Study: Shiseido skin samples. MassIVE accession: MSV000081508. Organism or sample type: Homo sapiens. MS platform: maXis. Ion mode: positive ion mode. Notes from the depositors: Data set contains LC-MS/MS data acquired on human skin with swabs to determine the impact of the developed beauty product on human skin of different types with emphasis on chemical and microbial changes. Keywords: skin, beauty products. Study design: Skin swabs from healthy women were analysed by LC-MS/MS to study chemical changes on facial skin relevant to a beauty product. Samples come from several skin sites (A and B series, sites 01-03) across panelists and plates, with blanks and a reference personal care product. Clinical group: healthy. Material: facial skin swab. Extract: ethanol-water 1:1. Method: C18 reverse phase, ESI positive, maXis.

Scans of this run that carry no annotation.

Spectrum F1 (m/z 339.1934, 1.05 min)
-----
• 290.9014 : 7%
• 240.0901 : 4%
• 206.1277 : 5%
• 206.0998 : 19%
• 205.0973 : 75%
• 189.0724 : 20%
• 188.0711 : 100%
• 170.0645 : 12%
• 159.0894 : 4%
• 157.0839 : 6%
-----

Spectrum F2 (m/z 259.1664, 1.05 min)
-----
• 259.1649 : 100%
• 257.2527 : 12%
• 242.1595 : 12%
• 240.9858 : 12%
• 237.0642 : 24%
• 219.0573 : 23%
• 198.1405 : 15%
• 182.9914 : 12%
• 158.1208 : 13%
• 101.0707 : 13%
-----

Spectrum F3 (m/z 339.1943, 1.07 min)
-----
• 337.1060 : 10%
• 305.8770 : 9%
• 291.2044 : 5%
• 206.1187 : 6%
• 205.0968 : 100%
• 189.0734 : 11%
• 188.0706 : 92%
• 159.0897 : 4%
• 146.0588 : 4%
• 139.0492 : 9%
-----

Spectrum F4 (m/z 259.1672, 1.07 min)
-----
• 259.1667 : 100%
• 243.1472 : 12%
• 237.0647 : 48%
• 219.0517 : 15%
• 191.0918 : 12%
• 159.1311 : 14%
• 158.1153 : 22%
• 142.0385 : 12%
• 124.0933 : 14%
• 123.0815 : 11%
-----

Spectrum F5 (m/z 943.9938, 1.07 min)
-----
• 943.9983 : 100%
• 790.9251 : 7%
• 782.9846 : 9%
• 781.7167 : 9%
• 650.5995 : 15%
• 601.9306 : 8%
• 586.9886 : 5%
• 545.9586 : 8%
• 544.7654 : 8%
• 498.7872 : 10%
-----

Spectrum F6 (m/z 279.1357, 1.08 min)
-----
• 260.1396 : 24%
• 251.0908 : 26%
• 237.0647 : 100%
• 231.9397 : 30%
• 219.0887 : 38%
• 219.0547 : 26%
• 209.0692 : 37%
• 158.0923 : 23%
• 136.0709 : 23%
• 116.0696 : 71%
-----

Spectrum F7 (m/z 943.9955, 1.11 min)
-----
• 943.9925 : 100%
• 941.9813 : 3%
• 903.0010 : 5%
• 829.1132 : 6%
• 647.9246 : 5%
• 554.0088 : 7%
• 546.8406 : 4%
• 534.4519 : 5%
• 438.0304 : 8%
-----

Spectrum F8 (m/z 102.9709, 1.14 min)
-----
• 102.9710 : 25%
• 88.0223 : 14%
• 84.9782 : 23%
• 84.9603 : 100%
-----

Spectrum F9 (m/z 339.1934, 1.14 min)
-----
• 337.1084 : 50%
• 318.9433 : 32%
• 313.1308 : 27%
• 255.1178 : 22%
• 251.1500 : 24%
• 206.1024 : 32%
• 205.0983 : 100%
• 190.0754 : 22%
• 188.0724 : 66%
• 87.0442 : 25%
-----

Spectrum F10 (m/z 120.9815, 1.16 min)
-----
• 120.9794 : 28%
• 102.9718 : 100%
• 84.9757 : 32%
• 84.9614 : 88%
-----

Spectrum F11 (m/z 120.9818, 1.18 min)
-----
• 120.9804 : 52%
• 109.0600 : 26%
• 102.9677 : 17%
• 88.0212 : 32%
• 84.9606 : 100%
-----

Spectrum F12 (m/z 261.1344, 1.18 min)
-----
• 261.1336 : 100%
• 243.1384 : 8%
• 237.0780 : 15%
• 219.0616 : 9%
• 217.0735 : 7%
• 191.0586 : 9%
• 190.0681 : 12%
• 170.1194 : 8%
• 157.0834 : 9%
• 131.0001 : 9%
-----

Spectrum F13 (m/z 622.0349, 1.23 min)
-----
• 622.0292 : 100%
• 552.4158 : 8%
• 540.0095 : 16%
• 465.8932 : 9%
• 434.1023 : 9%
• 332.8847 : 10%
• 274.9295 : 12%
• 257.1775 : 8%
• 247.9331 : 8%
• 244.9243 : 13%
-----

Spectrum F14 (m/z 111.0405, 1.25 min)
-----
• 100.0315 : 31%
• 88.0245 : 100%
• 74.9749 : 36%
-----

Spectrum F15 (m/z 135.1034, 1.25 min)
-----
• 117.0926 : 93%
• 113.9610 : 100%
• 107.4410 : 18%
• 94.0651 : 77%
-----

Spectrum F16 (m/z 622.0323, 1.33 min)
-----
• 622.0345 : 100%
• 540.0259 : 12%
• 430.9242 : 11%
• 394.9737 : 11%
• 353.9566 : 15%
• 249.0150 : 13%
• 241.9067 : 18%
• 229.9291 : 21%
• 228.9109 : 20%
• 188.0711 : 14%
-----

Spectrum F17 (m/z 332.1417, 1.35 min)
-----
• 313.1840 : 28%
• 306.9030 : 20%
• 303.0999 : 20%
• 237.0659 : 100%
• 229.1520 : 22%
• 219.0552 : 42%
• 210.0632 : 26%
• 205.0978 : 18%
• 149.1109 : 18%
• 149.0621 : 28%
-----

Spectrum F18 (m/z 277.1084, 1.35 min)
-----
• 277.1069 : 100%
• 275.1382 : 17%
• 275.1222 : 15%
• 237.0635 : 18%
• 225.0626 : 17%
• 212.9187 : 17%
• 209.0247 : 14%
• 169.0469 : 17%
• 149.0975 : 20%
• 133.0164 : 17%
-----

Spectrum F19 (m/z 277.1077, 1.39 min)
-----
• 277.1062 : 100%
• 254.9631 : 14%
• 249.0710 : 15%
• 249.0008 : 17%
• 248.9418 : 19%
• 237.0690 : 24%
• 216.9401 : 16%
• 201.1855 : 17%
• 144.0903 : 19%
• 114.9490 : 20%
-----

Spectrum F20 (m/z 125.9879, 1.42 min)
-----
• 107.0831 : 28%
• 99.0042 : 100%
• 98.1360 : 21%
• 90.9486 : 34%
• 88.9513 : 34%
• 87.9949 : 26%
• 78.9952 : 41%
-----

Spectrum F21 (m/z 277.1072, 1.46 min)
-----
• 277.1053 : 100%
• 275.1054 : 8%
• 258.9197 : 10%
• 251.0793 : 7%
• 249.0978 : 7%
• 237.0723 : 6%
• 230.9369 : 16%
• 218.0080 : 10%
• 131.0010 : 13%
• 114.0917 : 7%
-----

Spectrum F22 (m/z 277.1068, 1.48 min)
-----
• 277.1063 : 100%
• 266.9451 : 7%
• 258.0805 : 10%
• 246.0600 : 6%
• 234.1151 : 7%
• 233.0740 : 8%
• 219.0557 : 6%
• 101.0613 : 6%
• 89.0630 : 11%
• 84.9598 : 14%
-----

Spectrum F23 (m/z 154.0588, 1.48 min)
-----
• 154.0606 : 100%
• 142.9797 : 23%
• 132.0465 : 67%
• 131.0018 : 16%
• 106.9881 : 18%
• 97.0255 : 26%
-----

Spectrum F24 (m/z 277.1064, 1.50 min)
-----
• 277.1060 : 100%
• 261.1868 : 9%
• 261.0855 : 12%
• 254.0268 : 8%
• 249.1000 : 10%
• 237.0643 : 15%
• 230.9929 : 11%
• 219.0572 : 10%
• 199.0486 : 9%
• 155.1053 : 10%
-----

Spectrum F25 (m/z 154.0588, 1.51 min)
-----
• 154.0570 : 100%
• 144.0313 : 24%
• 142.9841 : 45%
• 135.9457 : 26%
• 135.0257 : 32%
• 134.9852 : 15%
• 132.0442 : 39%
• 125.0024 : 31%
• 123.0375 : 35%
• 119.0369 : 29%
-----

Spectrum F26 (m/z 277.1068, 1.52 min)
-----
• 277.1049 : 100%
• 259.1060 : 11%
• 258.2507 : 9%
• 257.9672 : 9%
• 248.9412 : 9%
• 234.0682 : 9%
• 230.0257 : 8%
• 219.0498 : 8%
• 198.9348 : 8%
• 189.0440 : 10%
-----

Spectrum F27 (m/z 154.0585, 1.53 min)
-----
• 154.0578 : 100%
• 141.0366 : 31%
• 132.0480 : 33%
• 127.0243 : 12%
• 121.0262 : 18%
• 118.1026 : 24%
• 100.9361 : 16%
-----

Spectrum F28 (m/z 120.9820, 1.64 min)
-----
• 120.9810 : 100%
• 102.9713 : 56%
• 84.9621 : 29%
-----

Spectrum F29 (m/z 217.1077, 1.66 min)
-----
• 217.1061 : 100%
• 198.9624 : 8%
• 190.9608 : 8%
• 175.1206 : 10%
• 161.9956 : 6%
• 97.9932 : 11%
• 95.0257 : 12%
-----

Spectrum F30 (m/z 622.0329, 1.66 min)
-----
• 622.0334 : 100%
• 540.0020 : 18%
• 526.0298 : 19%
• 516.1187 : 23%
• 488.2289 : 14%
• 477.3399 : 13%
• 413.9644 : 21%
• 336.9549 : 20%
• 292.9253 : 20%
• 245.9370 : 13%
-----

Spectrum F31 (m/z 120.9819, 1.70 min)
-----
• 102.9657 : 13%
• 84.9584 : 100%
-----

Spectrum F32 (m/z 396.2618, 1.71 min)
-----
• 396.2600 : 43%
• 377.8900 : 21%
• 239.1488 : 100%
• 221.1324 : 14%
• 158.1188 : 73%
• 133.0846 : 21%
• 126.0513 : 18%
• 123.0779 : 25%
• 114.0532 : 22%
• 105.0722 : 20%
-----

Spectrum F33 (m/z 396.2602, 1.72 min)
-----
• 394.2588 : 18%
• 383.9261 : 19%
• 379.1725 : 19%
• 299.0317 : 19%
• 240.1553 : 16%
• 239.1501 : 52%
• 159.1207 : 15%
• 158.1165 : 100%
• 141.0896 : 20%
• 123.0851 : 23%
-----

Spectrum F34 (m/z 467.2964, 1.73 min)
-----
• 431.8623 : 21%
• 428.8618 : 22%
• 388.0583 : 21%
• 379.2036 : 22%
• 305.0549 : 22%
• 252.1436 : 20%
• 231.1729 : 33%
• 230.1599 : 26%
• 230.1373 : 100%
• 116.0706 : 33%
-----

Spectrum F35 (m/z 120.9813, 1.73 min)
-----
• 120.9787 : 100%
• 102.9709 : 69%
• 88.0229 : 31%
• 84.9602 : 70%
-----

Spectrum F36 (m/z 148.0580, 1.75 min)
-----
• 148.0595 : 47%
• 139.0851 : 21%
• 139.0542 : 100%
• 135.0359 : 23%
• 130.0471 : 12%
• 130.0154 : 13%
• 126.0431 : 13%
• 117.0378 : 21%
• 113.0361 : 14%
-----

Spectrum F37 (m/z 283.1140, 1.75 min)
-----
• 283.1122 : 36%
• 278.7726 : 33%
• 263.1050 : 100%
• 253.7657 : 25%
• 239.1497 : 54%
• 227.8797 : 22%
• 195.0985 : 24%
• 193.0699 : 61%
• 147.0663 : 25%
• 139.0522 : 42%
-----

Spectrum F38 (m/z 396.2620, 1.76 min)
-----
• 335.2017 : 14%
• 261.0912 : 12%
• 239.1445 : 22%
• 239.0614 : 12%
• 225.1272 : 14%
• 189.0091 : 14%
• 158.1185 : 100%
• 133.0862 : 14%
• 129.0917 : 12%
• 107.0713 : 11%
-----

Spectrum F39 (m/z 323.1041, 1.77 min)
-----
• 323.1040 : 14%
• 295.1057 : 17%
• 278.1010 : 10%
• 277.0966 : 100%
• 251.0804 : 20%
• 234.0720 : 3%
• 233.0732 : 14%
• 231.0513 : 3%
• 207.0563 : 12%
• 189.0439 : 10%
-----

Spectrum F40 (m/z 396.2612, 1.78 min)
-----
• 365.9485 : 7%
• 359.2591 : 7%
• 295.0279 : 6%
• 261.1199 : 5%
• 253.8628 : 6%
• 239.1518 : 37%
• 223.9235 : 5%
• 159.1206 : 8%
• 158.1180 : 100%
• 95.0846 : 13%
-----

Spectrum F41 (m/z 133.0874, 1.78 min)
-----
• 133.0867 : 100%
• 89.0640 : 42%
• 87.0988 : 19%
• 86.0956 : 28%
-----

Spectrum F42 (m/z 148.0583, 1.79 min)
-----
• 139.0525 : 100%
• 134.0279 : 9%
• 126.0450 : 13%
• 126.0216 : 9%
• 120.0271 : 6%
• 117.0420 : 14%
• 116.8744 : 5%
• 113.0394 : 11%
• 105.0378 : 9%
• 104.0307 : 9%
-----

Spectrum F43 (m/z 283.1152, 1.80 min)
-----
• 264.1411 : 17%
• 264.1106 : 25%
• 263.1058 : 100%
• 247.2373 : 31%
• 239.1573 : 32%
• 207.0519 : 25%
• 195.0616 : 34%
• 193.0751 : 18%
• 175.0555 : 14%
• 103.0353 : 17%
-----

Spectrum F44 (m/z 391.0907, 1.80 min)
-----
• 365.8437 : 25%
• 277.1011 : 100%
• 276.0792 : 25%
• 258.1217 : 24%
• 251.0799 : 34%
• 233.1457 : 28%
• 233.0517 : 26%
• 223.1014 : 25%
• 198.9185 : 29%
• 167.0283 : 25%
-----

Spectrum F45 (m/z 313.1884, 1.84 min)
-----
• 313.1903 : 100%
• 258.8998 : 25%
• 225.1349 : 36%
• 207.1345 : 22%
• 163.0969 : 24%
• 149.0582 : 23%
• 145.0892 : 50%
• 133.0889 : 45%
• 101.0573 : 38%
• 98.0565 : 23%
-----

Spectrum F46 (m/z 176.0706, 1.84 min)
-----
• 176.0708 : 100%
• 159.9614 : 5%
• 158.9713 : 9%
• 158.1158 : 10%
• 156.9767 : 17%
• 156.9610 : 19%
• 154.0531 : 13%
• 132.0004 : 10%
• 125.0022 : 12%
• 118.9988 : 13%
-----

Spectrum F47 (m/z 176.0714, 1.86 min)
-----
• 176.0710 : 100%
• 158.9752 : 11%
• 156.9744 : 19%
• 138.9647 : 7%
• 132.0429 : 5%
• 99.9358 : 10%
-----

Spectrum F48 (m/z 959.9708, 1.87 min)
-----
• 959.9769 : 100%
• 803.1525 : 27%
• 679.2479 : 20%
• 667.5229 : 23%
• 657.9692 : 18%
• 627.7849 : 25%
• 565.9617 : 18%
• 564.7076 : 22%
• 498.5863 : 17%
• 497.0761 : 21%
-----

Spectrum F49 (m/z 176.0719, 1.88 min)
-----
• 176.0710 : 100%
• 158.9714 : 5%
• 157.9507 : 7%
• 156.9633 : 8%
• 155.0591 : 12%
• 154.0570 : 28%
• 137.0459 : 9%
• 132.0477 : 12%
• 106.9955 : 6%
• 87.0458 : 10%
-----

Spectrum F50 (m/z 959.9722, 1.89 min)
-----
• 959.9650 : 100%
• 810.9547 : 14%
• 788.6343 : 22%
• 628.1909 : 18%
• 578.2636 : 18%
• 442.4927 : 21%
• 390.9969 : 15%
• 355.9214 : 15%
• 338.1776 : 15%
• 157.0857 : 23%
-----

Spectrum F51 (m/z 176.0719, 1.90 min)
-----
• 176.0714 : 100%
• 159.0780 : 5%
• 158.0025 : 15%
• 156.9667 : 4%
• 154.0579 : 26%
• 142.9678 : 6%
• 133.9772 : 7%
• 119.0383 : 6%
• 117.0511 : 5%
• 113.0604 : 8%
-----

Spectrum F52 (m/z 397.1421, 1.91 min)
-----
• 352.1405 : 11%
• 351.1971 : 3%
• 351.1348 : 100%
• 335.0418 : 3%
• 308.1146 : 5%
• 307.1075 : 15%
• 263.0797 : 3%
• 251.0771 : 7%
• 197.1297 : 3%
• 175.0320 : 6%
-----

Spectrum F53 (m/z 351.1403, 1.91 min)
-----
• 349.1827 : 67%
• 340.8953 : 74%
• 317.1517 : 68%
• 314.8773 : 100%
• 296.8804 : 80%
• 285.8422 : 85%
• 284.0790 : 76%
• 253.9764 : 77%
• 242.0151 : 83%
• 171.1097 : 89%
-----

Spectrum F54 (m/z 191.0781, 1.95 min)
-----
• 191.0746 : 100%
• 180.1024 : 21%
• 172.0957 : 19%
• 169.9945 : 18%
• 160.0567 : 22%
• 147.0479 : 26%
• 146.0272 : 14%
• 144.1246 : 16%
• 144.1010 : 19%
• 144.0065 : 23%
-----

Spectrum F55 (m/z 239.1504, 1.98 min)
-----
• 239.1524 : 100%
• 212.9135 : 25%
• 193.0839 : 24%
• 187.1519 : 32%
• 174.0504 : 21%
• 168.1107 : 22%
• 151.0841 : 22%
• 133.0866 : 54%
• 109.0765 : 25%
• 89.0610 : 33%
-----

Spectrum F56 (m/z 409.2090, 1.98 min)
-----
• 409.2064 : 100%
• 406.8386 : 8%
• 377.4298 : 10%
• 346.0616 : 7%
• 337.8835 : 7%
• 295.1995 : 6%
• 255.1411 : 7%
• 236.9962 : 6%
• 223.1503 : 7%
• 99.0435 : 7%
-----

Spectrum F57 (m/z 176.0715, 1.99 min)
-----
• 176.0701 : 100%
• 157.0893 : 3%
• 154.0577 : 32%
• 145.0512 : 8%
• 145.0198 : 3%
• 144.0280 : 4%
• 132.0452 : 12%
• 131.0162 : 2%
• 123.0410 : 4%
• 98.9765 : 3%
-----

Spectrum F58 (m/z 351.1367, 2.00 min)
-----
• 351.1394 : 100%
• 333.0629 : 16%
• 316.8758 : 16%
• 307.1015 : 20%
• 299.2015 : 16%
• 296.8762 : 16%
• 269.1031 : 16%
• 256.0409 : 31%
• 236.8883 : 24%
• 139.0373 : 20%
-----

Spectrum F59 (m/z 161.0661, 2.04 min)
-----
• 161.0648 : 100%
• 152.0014 : 1%
• 148.0563 : 11%
• 145.0163 : 2%
• 139.0521 : 29%
• 126.0432 : 10%
• 118.9994 : 1%
• 117.0401 : 3%
• 113.0364 : 1%
• 104.0322 : 2%
-----

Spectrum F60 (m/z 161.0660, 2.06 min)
-----
• 161.0648 : 100%
• 148.0571 : 9%
• 145.0196 : 2%
• 143.9976 : 1%
• 140.0524 : 2%
• 139.0517 : 25%
• 126.0435 : 6%
• 117.0395 : 5%
• 104.0299 : 2%
• 100.9927 : 1%
-----

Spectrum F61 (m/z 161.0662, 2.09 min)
-----
• 161.0649 : 100%
• 148.0580 : 8%
• 145.0162 : 3%
• 140.0526 : 3%
• 139.0524 : 30%
• 126.0421 : 4%
• 118.9993 : 1%
• 117.0402 : 4%
• 104.0306 : 2%
• 100.9895 : 2%
-----

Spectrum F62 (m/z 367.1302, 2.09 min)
-----
• 367.1283 : 3%
• 323.1267 : 2%
• 322.1270 : 12%
• 321.1228 : 100%
• 277.0977 : 19%
• 251.0810 : 9%
• 233.0686 : 12%
• 225.0651 : 2%
• 207.0556 : 5%
• 189.0433 : 4%
-----

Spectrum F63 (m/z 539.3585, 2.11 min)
-----
• 539.3580 : 6%
• 321.1207 : 2%
• 284.1802 : 3%
• 283.1747 : 19%
• 258.1905 : 14%
• 257.2534 : 1%
• 257.1870 : 100%
• 177.1147 : 1%
• 161.0638 : 2%
• 158.1177 : 4%
-----

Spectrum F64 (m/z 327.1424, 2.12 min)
-----
• 327.1396 : 28%
• 308.1371 : 16%
• 307.1348 : 100%
• 283.1777 : 5%
• 280.1636 : 6%
• 219.0890 : 4%
• 195.0614 : 8%
• 194.0657 : 4%
• 193.0653 : 22%
• 133.0826 : 3%
-----

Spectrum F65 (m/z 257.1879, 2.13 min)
-----
• 257.1873 : 100%
• 252.9626 : 4%
• 240.1226 : 5%
• 239.1443 : 5%
• 217.0371 : 4%
• 158.1186 : 14%
• 139.0716 : 3%
• 133.0818 : 4%
• 103.0568 : 3%
• 95.0843 : 3%
-----

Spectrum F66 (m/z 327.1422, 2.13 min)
-----
• 325.1770 : 20%
• 308.1360 : 32%
• 307.1344 : 100%
• 283.1813 : 23%
• 253.8888 : 13%
• 195.0640 : 17%
• 193.0665 : 43%
• 175.0545 : 23%
• 151.0994 : 14%
• 133.0859 : 17%
-----

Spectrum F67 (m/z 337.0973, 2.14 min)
-----
• 337.0996 : 100%
• 328.3775 : 21%
• 317.1241 : 23%
• 284.8878 : 44%
• 271.9551 : 30%
• 260.8466 : 32%
• 247.0350 : 31%
• 203.0255 : 26%
• 198.0737 : 20%
• 182.0833 : 32%
-----

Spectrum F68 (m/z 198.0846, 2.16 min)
-----
• 198.0841 : 100%
• 176.0707 : 27%
• 175.0304 : 3%
• 167.0659 : 5%
• 154.0596 : 7%
• 145.0560 : 3%
• 145.0233 : 3%
• 133.0434 : 4%
• 132.0458 : 3%
• 112.1111 : 2%
-----

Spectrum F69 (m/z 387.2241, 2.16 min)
-----
• 387.2249 : 100%
• 359.2549 : 11%
• 339.8518 : 11%
• 299.1767 : 13%
• 274.8562 : 13%
• 219.1756 : 14%
• 163.0947 : 12%
• 161.0944 : 11%
• 149.0098 : 11%
• 129.0572 : 13%
-----

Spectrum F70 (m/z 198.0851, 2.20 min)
-----
• 198.0838 : 100%
• 193.0171 : 1%
• 176.0683 : 14%
• 158.1265 : 1%
• 154.0552 : 5%
• 145.0512 : 2%
• 141.0491 : 1%
• 133.0522 : 1%
• 132.0446 : 2%
• 104.0302 : 2%
-----

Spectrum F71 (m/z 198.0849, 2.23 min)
-----
• 198.0854 : 100%
• 183.0677 : 1%
• 178.9735 : 2%
• 176.0706 : 20%
• 167.0636 : 3%
• 154.0556 : 13%
• 145.0510 : 15%
• 139.0531 : 3%
• 123.0405 : 5%
• 119.0346 : 3%
-----

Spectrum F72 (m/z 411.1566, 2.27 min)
-----
• 367.1567 : 2%
• 366.1517 : 14%
• 365.1486 : 100%
• 321.1210 : 12%
• 277.0956 : 12%
• 251.0806 : 7%
• 233.0697 : 11%
• 231.0552 : 2%
• 207.0543 : 7%
• 189.0444 : 7%
-----

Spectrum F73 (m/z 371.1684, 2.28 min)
-----
• 371.1674 : 27%
• 352.1622 : 19%
• 351.1609 : 100%
• 327.2120 : 5%
• 263.1087 : 14%
• 219.0830 : 7%
• 195.0654 : 8%
• 194.0692 : 4%
• 193.0653 : 36%
• 175.0560 : 12%
-----

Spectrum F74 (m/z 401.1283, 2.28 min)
-----
• 401.1265 : 13%
• 366.1515 : 21%
• 365.1481 : 100%
• 327.2029 : 29%
• 321.1190 : 18%
• 277.0941 : 12%
• 251.0816 : 16%
• 233.0673 : 13%
• 189.0414 : 9%
• 133.0871 : 5%
-----

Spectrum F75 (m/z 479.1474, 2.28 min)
-----
• 479.1433 : 26%
• 366.1542 : 16%
• 365.1500 : 100%
• 321.1187 : 18%
• 281.0941 : 10%
• 277.0927 : 14%
• 233.0674 : 23%
• 227.0883 : 10%
• 197.0827 : 7%
• 185.0829 : 10%
-----

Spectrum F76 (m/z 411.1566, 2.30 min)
-----
• 366.1525 : 16%
• 365.1491 : 100%
• 321.1216 : 13%
• 303.1097 : 2%
• 277.0944 : 11%
• 259.0853 : 3%
• 251.0799 : 7%
• 233.0706 : 12%
• 207.0542 : 5%
• 189.0455 : 4%
-----

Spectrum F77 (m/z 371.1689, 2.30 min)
-----
• 371.1686 : 29%
• 369.1712 : 6%
• 352.1614 : 27%
• 351.1613 : 100%
• 263.1046 : 13%
• 219.0813 : 5%
• 195.0626 : 8%
• 194.0699 : 7%
• 193.0651 : 24%
• 175.0547 : 8%
-----

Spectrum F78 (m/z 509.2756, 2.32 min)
-----
• 505.9471 : 7%
• 499.0101 : 9%
• 392.8368 : 7%
• 365.1470 : 7%
• 346.6714 : 12%
• 346.1786 : 18%
• 329.8576 : 7%
• 256.1282 : 7%
• 183.0770 : 100%
• 161.0681 : 14%
-----

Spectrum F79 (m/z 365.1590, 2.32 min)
-----
• 365.1560 : 100%
• 363.1642 : 9%
• 327.2112 : 1%
• 323.2477 : 1%
• 249.0542 : 1%
• 235.0663 : 2%
• 233.0710 : 1%
• 190.0968 : 1%
• 181.0470 : 2%
• 129.1026 : 1%
-----

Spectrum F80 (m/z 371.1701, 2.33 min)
-----
• 371.1649 : 40%
• 352.1497 : 20%
• 351.1575 : 100%
• 327.2004 : 33%
• 284.1796 : 17%
• 223.1187 : 17%
• 193.0722 : 24%
• 129.1306 : 23%
• 112.1097 : 21%
• 103.0472 : 18%
-----

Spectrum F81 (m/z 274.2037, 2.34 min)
-----
• 274.2032 : 100%
• 224.1469 : 3%
• 199.1399 : 4%
• 198.1509 : 30%
• 182.0784 : 4%
• 181.1217 : 10%
• 140.1042 : 8%
• 124.0840 : 4%
• 112.1144 : 12%
• 95.0857 : 3%
-----

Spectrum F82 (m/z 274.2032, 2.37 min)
-----
• 274.2022 : 100%
• 272.2053 : 11%
• 255.1802 : 17%
• 234.9555 : 10%
• 224.9090 : 9%
• 212.1808 : 8%
• 198.1472 : 15%
• 158.0976 : 8%
• 140.1626 : 8%
• 95.0911 : 10%
-----

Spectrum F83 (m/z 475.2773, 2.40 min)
-----
• 475.2764 : 100%
• 404.1525 : 9%
• 313.1759 : 11%
• 276.0953 : 9%
• 189.1110 : 13%
• 177.1125 : 11%
• 169.1346 : 11%
• 145.0854 : 12%
• 133.0838 : 21%
• 101.0647 : 17%
-----

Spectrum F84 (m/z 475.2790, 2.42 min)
-----
• 475.2734 : 100%
• 472.2996 : 39%
• 351.2151 : 17%
• 307.2014 : 13%
• 295.1763 : 15%
• 294.1282 : 21%
• 207.1261 : 13%
• 189.1120 : 18%
• 189.0448 : 14%
• 101.0596 : 35%
-----

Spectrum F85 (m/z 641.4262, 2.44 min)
-----
• 641.4207 : 27%
• 372.2317 : 8%
• 371.2285 : 47%
• 273.2076 : 2%
• 272.2061 : 15%
• 271.2018 : 100%
• 177.1104 : 2%
• 158.1167 : 4%
• 133.0908 : 2%
• 86.0963 : 2%
-----

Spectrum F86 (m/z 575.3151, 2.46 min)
-----
• 409.1743 : 18%
• 390.7017 : 5%
• 390.1998 : 20%
• 365.1515 : 3%
• 363.1125 : 2%
• 233.0723 : 6%
• 206.0980 : 4%
• 205.0920 : 100%
• 183.0772 : 4%
• 161.0617 : 5%
-----

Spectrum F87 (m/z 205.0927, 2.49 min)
-----
• 205.0919 : 100%
• 189.0465 : 29%
• 185.9693 : 6%
• 183.0803 : 56%
• 182.9426 : 7%
• 182.0727 : 7%
• 182.0388 : 6%
• 161.0630 : 12%
• 158.0139 : 6%
• 139.0521 : 8%
-----

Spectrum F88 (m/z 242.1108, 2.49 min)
-----
• 242.1100 : 100%
• 221.1587 : 4%
• 220.0974 : 25%
• 202.1089 : 7%
• 201.1014 : 5%
• 198.0882 : 6%
• 175.0775 : 5%
• 167.0664 : 15%
• 139.0542 : 10%
• 113.0613 : 4%
-----

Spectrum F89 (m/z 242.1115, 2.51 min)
-----
• 242.1081 : 100%
• 238.0677 : 6%
• 233.0845 : 7%
• 220.0934 : 5%
• 199.0947 : 5%
• 198.0903 : 6%
• 167.0652 : 33%
• 152.0605 : 8%
• 145.0544 : 11%
• 145.0172 : 6%
-----

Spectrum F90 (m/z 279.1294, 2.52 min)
-----
• 279.1283 : 100%
• 247.9234 : 6%
• 226.0995 : 14%
• 216.9068 : 6%
• 204.0827 : 12%
• 167.0682 : 9%
• 166.0877 : 15%
• 160.0626 : 7%
• 87.1013 : 9%
• 86.0972 : 18%
-----

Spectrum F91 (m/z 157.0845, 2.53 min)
-----
• 157.0838 : 100%
• 123.0738 : 8%
• 102.9677 : 10%
• 95.0838 : 9%
-----

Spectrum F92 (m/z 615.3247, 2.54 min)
-----
• 613.3073 : 93%
• 612.9817 : 88%
• 552.9246 : 72%
• 549.2405 : 76%
• 464.6595 : 85%
• 453.1964 : 100%
• 409.1736 : 86%
• 238.2009 : 73%
• 234.1214 : 72%
• 225.1020 : 73%
-----

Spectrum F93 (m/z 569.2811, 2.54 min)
-----
• 567.1893 : 67%
• 475.1898 : 11%
• 454.2076 : 22%
• 453.2010 : 100%
• 415.2514 : 9%
• 409.1755 : 9%
• 303.1115 : 9%
• 277.0958 : 27%
• 233.0696 : 34%
• 158.1176 : 12%
-----

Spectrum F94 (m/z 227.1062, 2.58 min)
-----
• 227.1047 : 100%
• 207.0541 : 4%
• 205.0920 : 22%
• 196.0868 : 2%
• 189.0442 : 4%
• 183.0781 : 11%
• 174.0722 : 2%
• 163.0277 : 1%
• 161.0648 : 7%
• 139.0533 : 1%
-----

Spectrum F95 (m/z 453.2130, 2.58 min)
-----
• 453.2100 : 100%
• 451.2144 : 2%
• 450.2080 : 1%
• 439.1970 : 1%
• 368.8741 : 1%
• 292.1195 : 1%
• 259.0882 : 1%
• 249.0777 : 1%
• 204.1175 : 1%
• 137.0636 : 1%
-----

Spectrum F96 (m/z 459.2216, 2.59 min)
-----
• 459.2177 : 96%
• 457.2157 : 44%
• 439.2168 : 94%
• 415.2529 : 43%
• 307.1319 : 37%
• 303.0875 : 41%
• 277.1169 : 31%
• 227.1050 : 100%
• 195.0627 : 42%
• 193.0620 : 51%
-----

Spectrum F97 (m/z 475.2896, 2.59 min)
-----
• 440.2219 : 19%
• 439.2477 : 19%
• 439.2169 : 33%
• 416.8760 : 23%
• 416.2475 : 32%
• 415.2528 : 100%
• 182.0687 : 20%
• 177.1124 : 29%
• 175.0564 : 18%
• 153.0687 : 18%
-----

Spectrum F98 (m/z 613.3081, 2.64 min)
-----
• 613.3066 : 100%
• 611.3534 : 7%
• 581.2814 : 12%
• 571.3101 : 5%
• 571.2557 : 8%
• 523.0469 : 6%
• 472.4327 : 6%
• 443.9051 : 5%
• 417.4163 : 5%
• 334.8143 : 5%
-----

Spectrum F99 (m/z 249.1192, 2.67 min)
-----
• 249.1177 : 100%
• 233.0698 : 5%
• 227.1047 : 23%
• 207.0548 : 3%
• 205.0907 : 6%
• 196.0856 : 1%
• 189.0430 : 4%
• 183.0776 : 4%
• 174.0700 : 2%
• 161.0651 : 4%
-----

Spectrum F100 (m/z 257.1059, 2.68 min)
-----
• 257.1040 : 100%
• 248.0412 : 5%
• 236.0694 : 5%
• 205.0744 : 8%
• 205.0140 : 20%
• 187.0065 : 5%
• 160.9863 : 7%
• 160.0454 : 21%
• 147.0381 : 9%
• 138.0358 : 19%
-----

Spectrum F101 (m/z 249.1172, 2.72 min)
-----
• 249.1156 : 100%
• 227.1050 : 10%
• 221.1221 : 3%
• 218.0944 : 5%
• 187.0754 : 3%
• 167.0840 : 3%
• 161.1025 : 3%
• 159.0803 : 5%
• 157.0569 : 4%
• 152.0586 : 3%
-----

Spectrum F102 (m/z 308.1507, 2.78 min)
-----
• 308.1472 : 100%
• 301.1542 : 19%
• 286.1338 : 18%
• 281.0903 : 24%
• 274.1414 : 15%
• 235.0438 : 15%
• 221.0089 : 13%
• 123.1166 : 13%
• 111.0876 : 17%
• 110.0718 : 18%
-----

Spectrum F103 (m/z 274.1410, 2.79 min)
-----
• 274.1429 : 100%
• 272.1289 : 18%
• 263.1009 : 13%
• 250.1178 : 11%
• 219.0795 : 31%
• 198.1018 : 11%
• 193.0681 : 21%
• 133.0910 : 18%
• 111.0422 : 20%
• 100.0750 : 16%
-----

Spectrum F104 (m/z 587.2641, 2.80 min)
-----
• 543.2452 : 5%
• 542.2590 : 22%
• 541.2545 : 100%
• 322.1300 : 8%
• 321.1207 : 9%
• 277.0925 : 12%
• 236.8334 : 5%
• 233.0699 : 21%
• 229.1658 : 5%
• 207.0541 : 8%
-----

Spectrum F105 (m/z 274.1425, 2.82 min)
-----
• 264.1182 : 87%
• 257.2466 : 88%
• 229.1480 : 63%
• 228.1449 : 100%
• 197.1179 : 65%
• 181.0506 : 62%
• 169.0891 : 64%
• 146.0667 : 61%
• 101.0628 : 67%
• 97.0994 : 75%
-----

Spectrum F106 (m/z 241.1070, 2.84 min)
-----
• 241.1048 : 100%
• 224.1410 : 12%
• 215.0432 : 10%
• 174.0702 : 10%
• 173.9910 : 15%
• 143.0992 : 10%
• 123.1146 : 16%
• 111.0429 : 15%
• 90.0619 : 12%
• 89.0582 : 33%
-----

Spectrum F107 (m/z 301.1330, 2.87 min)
-----
• 255.0385 : 26%
• 249.0401 : 28%
• 237.0322 : 51%
• 219.0210 : 27%
• 201.0099 : 27%
• 182.0565 : 43%
• 181.0484 : 100%
• 165.0039 : 30%
• 160.0487 : 26%
• 136.0785 : 22%
-----

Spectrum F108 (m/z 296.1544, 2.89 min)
-----
• 296.1531 : 100%
• 294.1487 : 18%
• 223.8225 : 8%
• 202.1112 : 6%
• 193.0671 : 14%
• 184.0955 : 7%
• 181.0898 : 6%
• 133.0572 : 7%
• 123.1181 : 14%
• 102.0911 : 12%
-----

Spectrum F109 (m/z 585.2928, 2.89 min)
-----
• 585.2844 : 100%
• 583.2899 : 60%
• 582.3787 : 6%
• 570.3196 : 9%
• 525.2869 : 13%
• 521.6830 : 7%
• 433.1497 : 9%
• 341.1765 : 8%
• 184.1359 : 7%
• 166.1230 : 9%
-----

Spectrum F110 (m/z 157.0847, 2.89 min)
-----
• 157.0837 : 100%
• 141.0884 : 4%
• 123.0818 : 13%
• 110.0577 : 2%
• 95.0857 : 6%
-----

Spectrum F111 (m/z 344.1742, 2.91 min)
-----
• 344.1703 : 19%
• 342.2613 : 6%
• 333.8807 : 5%
• 327.0908 : 4%
• 326.1638 : 6%
• 312.3843 : 4%
• 255.1395 : 7%
• 254.1407 : 100%
• 202.1159 : 5%
• 101.0579 : 8%
-----

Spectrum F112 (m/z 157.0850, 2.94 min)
-----
• 157.0839 : 100%
• 129.0937 : 3%
• 126.0371 : 5%
• 123.0867 : 4%
• 117.0523 : 2%
• 112.0438 : 3%
• 111.0805 : 4%
• 95.0856 : 14%
-----

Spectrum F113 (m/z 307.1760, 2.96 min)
-----
• 307.1726 : 27%
• 305.1581 : 83%
• 305.0503 : 34%
• 283.1755 : 25%
• 210.1144 : 24%
• 191.0563 : 24%
• 177.1134 : 65%
• 133.0840 : 83%
• 102.0891 : 24%
• 89.0589 : 100%
-----

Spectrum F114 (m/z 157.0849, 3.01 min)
-----
• 157.0836 : 100%
• 155.0403 : 4%
• 148.0294 : 4%
• 145.9738 : 4%
• 138.9899 : 4%
• 133.9761 : 8%
• 123.0831 : 13%
• 102.9714 : 6%
• 96.9933 : 4%
• 95.0859 : 11%
-----

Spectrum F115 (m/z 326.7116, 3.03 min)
-----
• 315.1027 : 27%
• 309.1968 : 22%
• 277.9046 : 20%
• 221.1346 : 32%
• 177.1120 : 29%
• 175.0948 : 23%
• 166.0911 : 21%
• 133.0855 : 90%
• 123.1164 : 36%
• 89.0609 : 100%
-----

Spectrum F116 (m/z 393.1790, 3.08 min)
-----
• 391.2292 : 13%
• 370.6762 : 37%
• 370.1753 : 100%
• 359.1838 : 16%
• 326.1496 : 10%
• 321.1206 : 8%
• 277.1042 : 11%
• 251.0831 : 12%
• 233.0688 : 13%
• 207.0538 : 14%
-----

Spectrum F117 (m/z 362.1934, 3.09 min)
-----
• 362.1907 : 100%
• 360.1874 : 10%
• 359.6861 : 8%
• 351.7044 : 5%
• 281.0888 : 3%
• 245.0699 : 5%
• 240.1543 : 3%
• 209.0514 : 3%
• 133.0857 : 5%
• 89.0597 : 11%
-----

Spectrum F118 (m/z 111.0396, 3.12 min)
-----
• 109.0441 : 19%
• 109.0172 : 4%
• 99.5309 : 100%
• 99.4708 : 17%
• 98.5146 : 43%
• 90.5254 : 2%
-----
